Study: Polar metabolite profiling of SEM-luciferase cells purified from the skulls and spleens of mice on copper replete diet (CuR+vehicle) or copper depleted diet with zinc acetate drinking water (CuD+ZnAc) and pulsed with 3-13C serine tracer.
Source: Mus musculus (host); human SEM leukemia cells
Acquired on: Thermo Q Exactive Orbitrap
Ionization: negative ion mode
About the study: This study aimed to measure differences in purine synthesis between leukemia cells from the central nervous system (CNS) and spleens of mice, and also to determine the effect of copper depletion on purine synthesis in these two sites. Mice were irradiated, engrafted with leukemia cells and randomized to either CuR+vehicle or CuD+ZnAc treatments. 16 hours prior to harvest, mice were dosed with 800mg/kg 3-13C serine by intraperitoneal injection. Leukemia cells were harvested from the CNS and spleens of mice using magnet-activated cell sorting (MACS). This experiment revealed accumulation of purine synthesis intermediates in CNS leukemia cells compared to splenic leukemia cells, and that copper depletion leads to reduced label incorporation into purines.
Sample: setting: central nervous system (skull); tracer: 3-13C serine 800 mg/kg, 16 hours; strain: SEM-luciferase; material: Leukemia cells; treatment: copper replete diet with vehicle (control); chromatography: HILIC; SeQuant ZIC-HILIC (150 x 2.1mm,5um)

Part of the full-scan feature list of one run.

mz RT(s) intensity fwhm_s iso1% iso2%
201.041 748 2.3e5 20 - -
396.972 748 1.9e5 12 - -
225.041 748 1.5e5 15 - -
96.970 749 4.1e6 35 - -
141.020 750 3.4e5 57 - -
125.900 750 2.1e5 6 - -
175.017 750 1.7e5 33 - -
139.976 750 1.4e5 35 - -
158.010 751 1.4e5 91 - -
123.999 752 4.6e6 9 - -
127.004 752 1.9e6 8 - -
341.074 752 3.7e5 17 - -
97.030 752 1.8e5 36 - -
169.015 754 5.0e5 31 - -
261.026 754 3.7e5 26 - -
397.966 755 2.5e5 96 - -
134.048 756 3.8e6 14 - -
172.026 756 2.6e6 28 - -
388.946 756 1.9e6 23 - -
125.025 756 1.8e6 33 8 -
78.959 756 1.1e6 10 - -
189.125 756 5.7e5 17 - -
313.041 756 4.4e5 16 - -
356.028 756 2.8e5 21 - -
134.994 756 2.1e5 22 - -
125.900 756 2.0e5 12 - -
427.055 757 1.5e6 16 15 -
315.996 757 5.6e5 20 - -
293.016 757 3.2e5 24 - -
323.063 757 3.1e5 14 - -
101.025 758 3.7e6 9 - -
426.059 758 3.8e5 14 - -
176.936 758 2.7e5 23 - -
565.951 759 2.9e5 15 - -
524.993 759 2.4e5 13 - -
229.013 759 2.0e5 22 - -
193.036 759 1.6e5 33 - -
442.019 761 4.6e6 14 14 5
312.037 761 2.6e6 20 - -
78.959 761 1.3e6 9 - -
131.083 761 8.3e5 21 - -
271.473 761 3.7e5 14 43 -
220.505 761 3.3e5 13 - -
467.050 761 1.7e5 8 - -
254.992 762 7.5e5 12 - -
185.969 762 7.3e5 31 - -
321.048 762 3.9e5 16 - -
512.957 762 3.0e5 14 - -
386.035 762 2.8e5 16 - -
641.941 762 2.1e5 16 - -
559.942 762 2.1e5 13 - -
116.979 762 1.8e5 15 - -
269.132 762 1.4e5 24 - -
337.043 763 2.6e6 14 14 -
543.969 763 1.5e6 15 16 -
362.052 763 1.1e6 16 15 -
112.988 763 8.1e5 15 - -
426.939 763 6.5e5 43 19 -
515.091 763 2.3e5 24 - -
408.048 763 2.1e5 30 - -
381.033 763 1.8e5 12 - -
158.926 763 1.6e5 19 - -
361.043 764 4.2e5 16 - -
138.969 764 4.0e5 26 - -
353.038 764 1.5e5 14 - -
125.900 765 2.9e5 14 - -
387.059 765 1.5e5 21 - -
289.011 766 1.7e5 16 - -
318.893 766 1.6e5 29 - -
409.045 768 7.0e5 30 17 -
451.075 768 2.9e5 35 - -
579.030 769 3.4e6 14 22 6
248.024 769 8.3e5 10 - -
197.980 769 4.7e5 27 - -
204.034 769 4.4e5 14 - -
601.011 769 2.3e5 12 - -
118.999 769 2.2e5 86 - -
191.028 769 1.8e5 14 - -
175.033 769 1.6e5 13 - -
128.040 769 1.4e5 12 - -
490.876 770 2.1e5 19 - -
187.121 770 1.5e5 17 - -
117.020 772 1.6e6 21 - -
350.977 772 2.5e5 80 - -
154.051 772 2.3e5 6 - -
185.010 772 2.0e5 26 - -
208.977 773 1.7e5 11 - -
127.898 773 1.5e5 50 - -
369.009 773 1.4e5 9 - -
123.999 775 3.7e6 19 - -
245.031 775 2.3e6 15 12 -
303.037 775 5.1e5 25 - -
231.015 775 3.1e5 23 - -
285.026 775 2.8e5 28 - -
191.029 775 2.1e5 22 - -
154.004 775 1.9e5 11 - -
166.999 775 1.5e5 28 - -
382.967 775 1.4e5 36 - -
134.048 776 3.9e6 33 - -
111.009 776 3.7e6 7 - -
